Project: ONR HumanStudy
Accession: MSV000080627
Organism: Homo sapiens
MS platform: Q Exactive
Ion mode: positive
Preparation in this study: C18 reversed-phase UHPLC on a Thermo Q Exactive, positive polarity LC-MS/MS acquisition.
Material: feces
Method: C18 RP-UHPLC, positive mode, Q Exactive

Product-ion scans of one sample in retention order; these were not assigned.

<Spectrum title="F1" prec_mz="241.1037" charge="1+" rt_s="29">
<mz>226.111 225.074 210.087 207.068 197.130 195.029 193.052 181.049 179.073 165.054 164.084 161.963 155.072 153.056 151.039 143.034 142.032 139.039 137.060 125.025 121.066 120.966 111.045 109.066 100.076 99.044 97.029 95.050 87.045 86.096 86.061 84.081 84.044 72.081 70.065 69.034</mz>
<relInt>301 396 864 353 511 628 312 407 371 411 317 356 468 354 388 999 703 384 410 320 312 764 313 317 410 501 317 377 387 856 332 870 505 819 829 345</relInt>
</Spectrum>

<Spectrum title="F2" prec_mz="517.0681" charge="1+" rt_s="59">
<mz>494.059 476.047 363.020 362.008 345.000 343.997 338.011 334.018 316.007 315.000 277.991 265.986 264.983 237.960 97.029</mz>
<relInt>31 85 64 148 249 999 34 68 61 92 72 107 97 72 36</relInt>
</Spectrum>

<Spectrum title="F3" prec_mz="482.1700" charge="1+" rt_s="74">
<mz>434.153 434.098 283.155 280.032 268.086 262.303 251.079 250.075 223.095 179.070 167.072 147.044 139.041 138.064 137.060 127.040 124.039 123.045 119.051 109.029 106.029 105.145 94.058 69.034</mz>
<relInt>301 49 106 47 627 53 74 197 61 836 52 909 84 49 999 47 633 74 220 66 429 50 46 50</relInt>
</Spectrum>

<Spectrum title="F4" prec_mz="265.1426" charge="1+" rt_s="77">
<mz>247.133 229.123 217.086 211.115 209.079 205.086 203.106 201.127 190.065 189.093 187.112 175.114 175.076 173.099 173.060 167.070 165.091 161.096 159.119 159.082 157.103 145.103 145.065 135.081 131.087 123.082 121.066 119.086 111.044 109.065 105.070 99.045 95.049 93.070 81.071 69.034</mz>
<relInt>611 454 445 302 366 966 684 386 331 300 499 500 965 422 999 390 579 552 532 562 304 325 625 915 366 310 373 641 368 405 495 306 423 442 335 307</relInt>
</Spectrum>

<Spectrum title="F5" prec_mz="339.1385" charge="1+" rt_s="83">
<mz>339.140 323.149 321.133 315.889 296.201 294.183 163.967 153.883 116.071 112.088 99.045 86.098 84.081 70.066</mz>
<relInt>999 39 49 39 39 57 29 30 40 28 47 34 88 73</relInt>
</Spectrum>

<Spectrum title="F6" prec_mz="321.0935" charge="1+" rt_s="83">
<mz>270.710 237.223 188.073 181.051 167.072 139.041 128.072 123.045 116.072 114.056 99.045 87.045 86.097 85.065 84.081 83.050 73.104 70.066 54.896</mz>
<relInt>608 555 897 664 942 607 561 760 676 629 585 535 680 589 999 710 467 734 417</relInt>
</Spectrum>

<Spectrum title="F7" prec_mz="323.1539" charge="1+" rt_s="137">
<mz>305.135 183.085 182.081 181.049 165.074 164.070 136.076 124.076 99.044 95.049 85.028</mz>
<relInt>43 101 885 330 110 999 92 238 44 35 43</relInt>
</Spectrum>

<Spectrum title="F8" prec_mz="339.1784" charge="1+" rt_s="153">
<mz>339.183 321.173 303.163 267.092 265.145 265.085 240.083 219.068 183.087 182.081 181.052 177.093 175.075 167.072 165.093 165.076 164.070 161.061 153.091 139.077 137.060 135.080 127.077 125.096 123.080 123.044 111.080 109.065 107.086 99.044 97.065 95.086 95.049 93.071 81.070 69.034</mz>
<relInt>999 57 59 58 62 66 160 63 70 71 78 57 64 73 60 90 87 59 75 62 153 81 57 91 98 67 102 104 66 147 79 64 100 56 64 58</relInt>
</Spectrum>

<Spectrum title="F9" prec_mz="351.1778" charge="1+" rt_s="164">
<mz>335.189 333.210 333.172 315.199 293.177 293.140 251.126 223.134 214.108 196.100 195.101 191.109 183.104 181.049 167.106 165.093 149.096 147.116 145.102 139.075 137.096 135.081 125.096 125.060 123.080 123.042 121.101 119.087 109.065 107.086 99.044 97.065 95.085 93.070 85.065 81.070</mz>
<relInt>374 491 855 365 794 560 366 583 448 759 376 320 461 605 347 439 473 357 407 328 396 365 544 337 602 325 326 351 580 468 999 361 471 474 393 433</relInt>
</Spectrum>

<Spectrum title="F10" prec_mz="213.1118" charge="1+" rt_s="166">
<mz>213.115 197.112 196.136 195.135 195.102 177.091 167.106 153.091 150.099 150.065 149.096 145.045 135.081 132.089 131.086 129.048 125.060 122.105 121.101 111.045 107.085 107.049 105.070 99.044 95.085 95.050 93.070 91.055 88.076 83.050 81.070 79.054 72.081 71.050 69.070 67.054</mz>
<relInt>913 44 50 58 89 42 133 48 146 35 999 122 44 52 389 71 94 55 392 33 234 76 92 71 50 36 285 39 62 31 213 118 48 31 65 51</relInt>
</Spectrum>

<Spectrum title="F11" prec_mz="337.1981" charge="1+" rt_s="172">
<mz>321.174 319.194 319.156 303.163 301.184 267.089 237.095 221.082 165.093 153.093 151.077 149.096 137.098 137.061 135.081 133.103 133.066 127.077 125.096 125.060 124.077 123.080 121.103 119.087 111.082 109.065 107.085 99.082 99.045 97.066 95.086 95.049 93.070 85.065 81.071 71.050</mz>
<relInt>610 631 548 490 532 584 421 435 440 948 427 557 435 432 762 474 495 401 912 532 410 850 396 496 449 999 559 463 879 448 709 705 560 513 406 401</relInt>
</Spectrum>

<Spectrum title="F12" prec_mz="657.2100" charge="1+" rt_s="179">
<mz>657.212 431.139 415.142 354.137 349.197 349.167 347.188 347.150 341.147 333.062 311.084 249.076 232.072 219.065 217.073 217.053 207.068 206.050 205.047 205.018 184.075 181.049 177.057 167.072 163.076 161.061 151.077 151.041 149.062 137.061 131.050 107.050</mz>
<relInt>162 32 32 96 58 221 97 81 991 156 98 49 71 35 155 37 40 215 999 31 101 313 96 90 34 49 36 135 97 102 31 31</relInt>
</Spectrum>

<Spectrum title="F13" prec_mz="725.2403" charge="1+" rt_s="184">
<mz>725.239 640.690 544.139 383.153 309.875 207.066 205.051 191.070 181.052 175.171 175.038 167.071 151.077 151.040 137.061 121.066 83.050 65.946</mz>
<relInt>999 49 54 180 48 60 236 53 256 49 44 83 56 158 76 40 51 39</relInt>
</Spectrum>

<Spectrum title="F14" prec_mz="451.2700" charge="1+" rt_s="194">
<mz>435.283 433.264 417.222 393.197 335.188 335.153 295.157 265.146 251.130 245.143 227.132 183.105 167.072 165.093 149.099 141.093 139.077 137.062 135.083 133.103 133.088 127.077 125.098 125.061 123.082 111.082 109.103 109.066 107.087 99.045 97.102 95.087 95.050 89.061 83.086 81.070</mz>
<relInt>373 551 777 316 316 999 353 320 467 367 594 328 347 405 329 364 302 512 314 326 311 315 773 430 460 429 393 337 473 543 304 530 476 632 317 486</relInt>
</Spectrum>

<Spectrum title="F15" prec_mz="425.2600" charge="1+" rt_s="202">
<mz>425.254 351.215 253.106 197.078 183.101 167.106 165.091 163.113 161.097 153.091 151.075 149.096 145.102 135.080 133.101 127.076 125.096 125.060 123.080 121.101 121.065 119.086 111.080 109.102 109.065 107.085 99.044 97.065 95.085 95.049 93.070 85.065 83.049 81.070 71.049 59.050</mz>
<relInt>999 74 51 89 67 68 94 51 50 105 73 73 51 68 62 63 106 58 89 63 53 53 94 54 93 110 148 50 97 90 91 71 95 75 67 51</relInt>
</Spectrum>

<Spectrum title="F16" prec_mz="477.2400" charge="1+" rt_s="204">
<mz>447.355 281.154 245.141 227.127 211.076 195.104 165.091 163.114 153.091 151.075 149.096 143.109 141.091 137.098 137.060 135.081 127.077 125.096 123.081 121.103 119.087 111.080 109.101 109.065 107.086 107.049 99.044 97.101 95.086 95.049 93.071 85.065 83.049 81.070 71.049 59.050</mz>
<relInt>358 851 368 587 414 345 479 359 564 713 487 319 504 356 821 529 354 999 924 324 331 412 486 639 893 438 862 447 452 673 409 370 682 477 500 797</relInt>
</Spectrum>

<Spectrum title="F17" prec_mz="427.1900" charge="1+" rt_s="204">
<mz>427.192 267.120 211.097 209.118 183.102 183.063 167.070 165.091 153.093 149.096 143.109 139.075 135.081 133.103 127.112 127.075 125.096 125.060 123.080 121.101 121.065 111.080 109.101 109.065 107.085 99.044 97.101 97.066 95.085 95.049 93.070 85.065 83.050 81.070 71.049 59.050</mz>
<relInt>999 95 59 58 60 70 68 75 70 55 64 117 53 47 47 74 149 49 92 47 70 83 49 93 95 135 48 55 75 83 73 60 46 66 48 127</relInt>
</Spectrum>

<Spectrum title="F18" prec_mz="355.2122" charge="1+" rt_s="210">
<mz>355.216 327.122 307.095 295.096 203.071 189.114 175.099 175.078 167.107 167.070 165.091 155.109 153.093 151.077 151.039 139.075 137.060 135.081 127.112 125.096 125.060 123.080 119.087 111.081 109.102 109.065 107.085 99.044 97.101 97.065 95.085 95.049 93.070 83.086 81.070 59.050</mz>
<relInt>999 627 255 289 530 267 280 228 249 391 280 281 246 211 265 434 528 249 245 665 264 341 220 429 247 257 364 281 396 243 363 319 333 406 248 211</relInt>
</Spectrum>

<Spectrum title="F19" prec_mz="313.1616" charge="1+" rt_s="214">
<mz>313.161 277.184 268.100 209.120 167.109 153.093 151.112 151.041 149.098 149.062 135.119 135.082 133.103 127.077 125.096 125.061 123.080 121.101 119.087 111.081 109.102 109.065 107.086 107.049 99.081 99.044 97.065 95.085 95.050 93.070 85.066 83.050 81.070 71.050 69.071 67.055</mz>
<relInt>999 104 57 62 76 60 87 59 65 54 59 70 68 88 122 67 101 84 66 65 109 157 101 145 71 102 97 123 54 92 76 59 176 60 70 63</relInt>
</Spectrum>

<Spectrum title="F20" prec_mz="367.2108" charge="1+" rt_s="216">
<mz>367.215 349.204 277.216 207.100 183.102 165.091 163.112 151.112 151.075 149.096 147.117 137.096 135.081 133.101 125.096 123.082 121.101 119.086 111.080 109.101 109.065 107.086 105.070 101.060 99.080 99.044 97.065 95.085 95.049 93.070 85.065 83.050 81.070 71.049 69.070 67.055</mz>
<relInt>999 62 84 78 61 69 68 82 68 64 65 65 65 68 128 98 97 77 70 121 99 123 70 71 67 166 78 128 71 120 63 57 127 65 69 74</relInt>
</Spectrum>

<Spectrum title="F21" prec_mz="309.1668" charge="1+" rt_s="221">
<mz>309.171 293.215 291.194 273.188 223.132 205.122 193.123 163.112 153.091 151.112 149.096 147.117 135.080 133.101 127.112 125.096 123.081 121.101 119.085 111.081 109.101 109.065 107.085 105.070 99.080 99.044 97.101 95.085 93.070 83.086 81.070 79.055 71.086 71.049 67.054 59.050</mz>
<relInt>999 195 371 173 171 243 157 162 129 142 138 130 131 154 144 301 266 163 164 140 155 203 246 133 199 302 140 248 188 139 218 127 172 168 131 155</relInt>
</Spectrum>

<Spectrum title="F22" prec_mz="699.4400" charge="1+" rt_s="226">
<mz>388.216 387.205 370.197 369.194 369.152 351.190 333.172 269.109 247.089 229.075 177.055 167.072 151.077 137.060</mz>
<relInt>50 289 203 999 45 101 82 102 60 123 82 44 43 92</relInt>
</Spectrum>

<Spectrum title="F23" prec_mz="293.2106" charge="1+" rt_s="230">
<mz>293.215 277.220 276.203 275.204 163.111 161.096 151.112 149.096 147.117 145.101 137.096 135.118 135.082 133.103 125.098 125.060 123.080 121.101 119.085 109.102 109.066 107.086 105.071 99.080 99.044 97.065 95.085 95.049 93.070 83.086 81.070 79.054 71.086 71.049 69.070 67.054</mz>
<relInt>921 378 501 811 504 318 730 689 472 364 430 320 334 610 600 451 566 458 584 633 396 694 438 506 555 381 999 420 743 333 719 386 450 405 327 528</relInt>
</Spectrum>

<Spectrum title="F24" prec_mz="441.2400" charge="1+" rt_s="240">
<mz>441.245 407.249 183.104 165.091 163.114 153.091 151.114 151.077 149.096 145.103 143.108 141.093 137.098 135.082 133.103 127.075 125.098 125.061 123.082 121.102 109.101 109.065 107.085 105.071 99.044 97.101 97.066 95.085 95.050 93.070 83.086 83.050 81.070 79.055 71.049 59.049</mz>
<relInt>999 46 47 59 50 61 45 46 63 50 46 40 42 40 94 58 112 41 73 49 75 61 111 40 128 65 47 91 50 66 42 49 93 41 64 107</relInt>
</Spectrum>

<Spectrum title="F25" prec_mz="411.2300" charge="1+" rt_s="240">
<mz>411.234 209.120 183.101 167.109 165.091 155.108 153.091 151.113 151.075 149.098 145.103 137.098 135.118 133.103 127.112 127.077 125.096 123.080 121.101 119.087 111.081 109.101 109.065 107.085 105.071 99.044 97.102 97.065 95.086 95.049 93.070 85.065 83.049 81.070 71.050 59.050</mz>
<relInt>999 84 127 89 103 81 110 81 105 87 85 88 74 103 138 89 222 156 117 73 85 167 116 163 79 216 77 92 159 110 125 102 102 108 107 87</relInt>
</Spectrum>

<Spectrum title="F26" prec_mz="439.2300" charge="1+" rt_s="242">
<mz>265.146 227.132 213.115 209.115 195.103 165.093 163.111 151.077 149.096 145.103 141.093 135.118 135.082 133.103 127.077 125.098 125.061 123.082 123.044 121.101 111.082 109.102 109.066 107.085 99.044 97.102 97.066 95.085 95.049 93.070 85.066 83.086 81.071 71.050 59.050 55.055</mz>
<relInt>433 689 418 787 419 479 763 404 619 381 345 344 445 474 378 642 400 499 345 619 458 500 570 767 754 389 432 999 601 722 379 728 528 396 349 439</relInt>
</Spectrum>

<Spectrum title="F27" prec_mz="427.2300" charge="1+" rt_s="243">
<mz>411.239 393.224 375.214 239.127 227.131 209.120 189.114 183.102 165.091 155.107 149.096 143.107 137.096 135.082 133.101 133.065 127.112 125.096 123.080 121.101 119.087 111.080 109.101 107.085 101.060 99.044 97.102 95.085 93.070 85.065 83.086 83.049 81.070 71.049 67.054 59.050</mz>
<relInt>411 518 372 356 662 318 374 389 408 372 438 379 644 323 371 502 404 999 456 516 426 337 571 794 314 693 499 630 526 415 367 422 497 554 357 561</relInt>
</Spectrum>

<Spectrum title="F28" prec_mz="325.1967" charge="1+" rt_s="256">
<mz>307.189 291.199 289.179 279.160 209.120 193.125 179.109 163.113 153.093 151.077 149.098 137.096 137.060 135.082 133.101 125.096 123.080 121.102 119.086 111.081 109.101 109.066 107.085 105.071 99.080 99.044 97.102 95.085 93.070 85.065 83.086 81.070 79.055 71.086 69.070 67.054</mz>
<relInt>574 493 628 570 407 451 382 483 513 370 393 837 564 441 564 769 686 425 545 461 560 539 757 436 683 621 481 999 805 590 434 787 404 613 492 530</relInt>
</Spectrum>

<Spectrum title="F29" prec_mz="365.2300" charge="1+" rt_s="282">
<mz>293.215 289.147 275.204 205.124 193.125 179.109 177.129 163.114 159.119 153.093 151.113 149.098 145.103 137.098 135.082 133.103 125.096 123.082 121.103 119.087 111.081 109.102 109.066 107.085 99.080 99.045 97.102 95.085 95.050 93.071 85.065 83.086 81.070 79.055 71.086 55.055</mz>
<relInt>747 417 468 467 398 398 388 461 384 374 479 441 461 450 548 562 914 625 480 360 406 504 603 996 883 683 447 813 401 634 372 432 999 386 902 439</relInt>
</Spectrum>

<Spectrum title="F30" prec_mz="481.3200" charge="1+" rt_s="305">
<mz>481.320 293.215 155.106 153.091 151.111 149.096 147.117 145.103 139.112 137.096 135.118 135.080 133.101 125.096 123.080 121.101 119.086 111.080 109.101 109.065 107.085 99.080 99.044 97.101 97.065 95.085 95.049 93.070 85.065 83.086 81.070 71.086 71.049 69.070 67.054 55.055</mz>
<relInt>999 317 308 261 317 401 354 254 277 295 343 302 466 738 373 522 332 301 686 387 551 439 409 374 268 844 345 549 310 326 639 407 266 285 436 256</relInt>
</Spectrum>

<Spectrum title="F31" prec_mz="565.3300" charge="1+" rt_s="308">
<mz>447.346 227.131 189.114 165.093 163.111 153.091 151.113 149.096 147.117 145.103 135.118 135.080 133.101 127.113 125.096 123.080 121.101 121.066 119.087 111.082 109.101 109.065 107.086 105.071 99.081 99.044 97.101 95.085 95.050 93.070 85.066 83.086 81.070 71.086 69.071 67.054</mz>
<relInt>393 463 394 312 413 404 374 419 464 321 317 434 585 312 999 612 516 362 368 330 846 507 688 353 374 494 676 967 334 692 351 533 726 368 373 470</relInt>
</Spectrum>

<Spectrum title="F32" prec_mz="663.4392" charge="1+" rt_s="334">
<mz>663.443 447.346 227.131 167.109 149.096 147.117 145.103 135.118 133.103 131.087 127.113 125.096 123.118 123.082 121.102 119.086 109.101 109.066 107.086 105.071 99.081 97.101 97.066 95.085 95.050 93.070 89.060 85.102 83.086 81.070 73.029 71.086 69.071 67.055 57.070 55.055</mz>
<relInt>999 333 275 227 310 353 254 258 270 221 214 529 281 260 464 390 614 251 528 237 249 319 253 677 225 559 273 225 385 660 500 398 249 299 330 291</relInt>
</Spectrum>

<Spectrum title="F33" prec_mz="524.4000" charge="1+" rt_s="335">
<mz>483.346 447.346 299.258 279.231 233.226 211.133 209.117 193.125 183.138 175.112 165.127 149.132 149.098 147.117 135.117 133.101 127.112 125.096 121.101 119.087 111.080 109.101 107.085 99.044 97.101 95.085 93.070 89.060 85.065 83.086 81.070 71.086 69.070 67.054 59.050 57.070</mz>
<relInt>348 382 838 774 356 510 353 595 421 348 366 358 419 493 386 716 433 461 699 335 351 802 768 836 523 999 615 419 334 575 893 398 509 473 366 546</relInt>
</Spectrum>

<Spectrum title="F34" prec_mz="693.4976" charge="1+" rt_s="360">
<mz>693.490 670.617 534.388 505.391 495.732 420.307 385.944 319.331 306.993 234.930 211.096 192.141 189.113 125.098 111.081 107.086 97.102 95.086 81.070 59.061 59.050 55.055</mz>
<relInt>999 56 52 57 53 52 53 57 46 61 96 53 57 50 49 86 78 52 50 47 157 70</relInt>
</Spectrum>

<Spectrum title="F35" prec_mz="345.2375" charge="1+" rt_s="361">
<mz>345.238 299.201 245.770 225.915 182.986 127.136 124.932 90.977 85.990 73.997 55.035</mz>
<relInt>999 107 27 26 25 28 25 146 23 22 22</relInt>
</Spectrum>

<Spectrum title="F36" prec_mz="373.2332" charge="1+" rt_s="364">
<mz>373.238 328.236 327.226 158.965 90.977 77.953 62.982</mz>
<relInt>153 192 847 44 999 31 34</relInt>
</Spectrum>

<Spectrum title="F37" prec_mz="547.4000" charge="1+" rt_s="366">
<mz>547.401 413.998 345.237 343.227 280.025 265.142 236.899 199.997 174.077 159.856 158.966 90.977 71.086</mz>
<relInt>302 42 999 185 37 63 50 32 32 37 61 57 40</relInt>
</Spectrum>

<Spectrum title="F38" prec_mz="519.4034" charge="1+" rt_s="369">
<mz>519.403 444.056 373.242 315.193 236.134 235.130 233.060 90.977 80.949 65.975 51.959 50.024</mz>
<relInt>523 48 52 67 51 999 51 113 182 43 48 44</relInt>
</Spectrum>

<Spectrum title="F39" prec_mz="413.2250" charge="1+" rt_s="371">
<mz>395.311 385.305 373.232 346.241 345.237 345.201 327.226 299.198 90.977</mz>
<relInt>38 35 245 239 999 96 424 62 433</relInt>
</Spectrum>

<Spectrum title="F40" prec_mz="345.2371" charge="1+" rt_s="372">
<mz>345.237 299.199 99.896 92.042 90.977 89.060 74.953</mz>
<relInt>999 156 38 33 289 43 36</relInt>
</Spectrum>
